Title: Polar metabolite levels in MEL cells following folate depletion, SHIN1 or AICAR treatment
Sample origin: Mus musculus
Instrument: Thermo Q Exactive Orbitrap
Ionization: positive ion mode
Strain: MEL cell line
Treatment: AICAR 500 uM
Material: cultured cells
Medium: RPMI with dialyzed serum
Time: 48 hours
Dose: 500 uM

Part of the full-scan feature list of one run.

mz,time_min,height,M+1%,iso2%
246.109,6.62,2.6e5,-,-
445.130,6.62,2.4e5,-,-
214.083,6.64,2.3e6,9,-
230.103,6.64,2.3e6,8,-
236.064,6.64,2.2e6,10,-
119.082,6.64,2.1e6,-,-
167.045,6.64,3.9e5,-,-
244.093,6.64,3.7e5,-,-
209.004,6.64,2.8e5,-,-
166.108,6.64,2.7e5,-,-
328.087,6.64,2.5e5,-,-
158.154,6.67,9.0e5,13,-
367.144,6.67,4.5e5,-,-
263.124,6.67,3.4e5,3,-
160.074,6.67,3.1e5,-,-
142.063,6.67,2.4e5,-,-
246.095,6.69,9.1e5,11,-
285.229,6.69,5.3e5,16,-
172.133,6.69,2.5e5,-,-
145.061,6.69,2.5e5,-,-
206.103,6.71,4.4e5,-,-
161.092,6.76,1.1e6,-,-
305.135,6.76,8.2e5,13,-
174.088,6.76,3.8e5,-,-
199.070,6.76,2.7e5,-,-
221.077,6.76,2.6e5,-,-
177.087,6.79,1.1e6,-,-
247.129,6.79,9.6e5,12,-
232.108,6.79,6.1e5,-,-
152.057,6.81,3.3e5,-,-
286.105,6.84,5.6e5,11,-
276.196,6.86,6.3e5,-,-
180.051,6.86,5.4e5,-,-
227.064,6.86,3.3e5,-,-
205.082,6.88,9.9e5,-,-
131.045,6.88,3.0e5,-,-
324.140,6.88,2.7e5,-,-
153.027,6.91,3.7e5,-,-
202.083,6.93,1.1e6,-,-
201.051,6.93,9.8e5,-,-
199.083,6.93,7.8e5,-,-
191.103,6.93,7.2e5,-,-
172.108,6.93,7.1e5,-,-
194.103,6.93,3.8e5,-,-
307.122,6.93,3.7e5,-,-
199.072,6.93,2.5e5,-,-
234.077,6.96,9.8e5,-,-
224.064,6.96,7.5e5,-,-
184.072,6.96,6.0e5,-,-
150.076,6.96,2.6e5,-,-
125.035,6.98,9.6e5,-,-
190.083,6.98,7.3e5,-,-
186.037,6.98,3.9e5,-,-
196.041,6.98,3.4e5,-,-
329.096,7.01,1.7e6,13,-
198.124,7.01,7.5e5,-,-
214.032,7.01,2.7e5,-,-
292.114,7.03,2.0e6,11,3
367.086,7.03,9.7e5,11,-
211.012,7.03,8.7e5,-,-
129.102,7.03,5.8e5,-,-
276.119,7.03,4.2e5,15,-
118.050,7.07,1.3e6,-,-
240.109,7.07,1.2e6,9,-
136.061,7.07,1.1e6,-,-
158.165,7.07,3.9e5,-,-
283.213,7.07,3.4e5,19,-
77.091,7.11,1.4e6,-,-
260.124,7.11,6.9e5,14,-
240.034,7.11,6.1e5,-,-
129.139,7.11,5.0e5,-,-
290.135,7.11,4.8e5,14,-
158.042,7.11,4.3e5,-,-
147.169,7.11,3.3e5,-,-
271.128,7.11,3.2e5,-,-
296.149,7.11,3.2e5,-,-
248.124,7.11,3.1e5,-,-
178.134,7.15,1.6e6,-,-
124.087,7.15,9.1e5,-,-
168.077,7.15,7.6e5,-,-
198.088,7.15,3.3e5,-,-
335.107,7.17,8.4e5,19,-
168.069,7.19,1.7e6,6,6
144.066,7.19,1.2e6,-,-
231.145,7.19,7.6e5,-,-
309.138,7.19,7.4e5,11,-
181.029,7.19,6.5e5,-,-
124.025,7.19,5.0e5,-,-
361.124,7.19,2.9e5,-,-
188.074,7.19,2.5e5,-,-
239.106,7.22,1.2e6,-,-
219.098,7.22,1.1e6,-,-
140.002,7.22,4.7e5,-,-
291.071,7.22,4.6e5,-,-
142.035,7.22,4.2e5,-,-
234.109,7.22,2.5e5,-,-
446.135,7.24,7.3e5,29,-
418.139,7.24,4.2e5,26,-
284.077,7.26,1.6e6,-,-
331.064,7.26,1.5e6,12,-
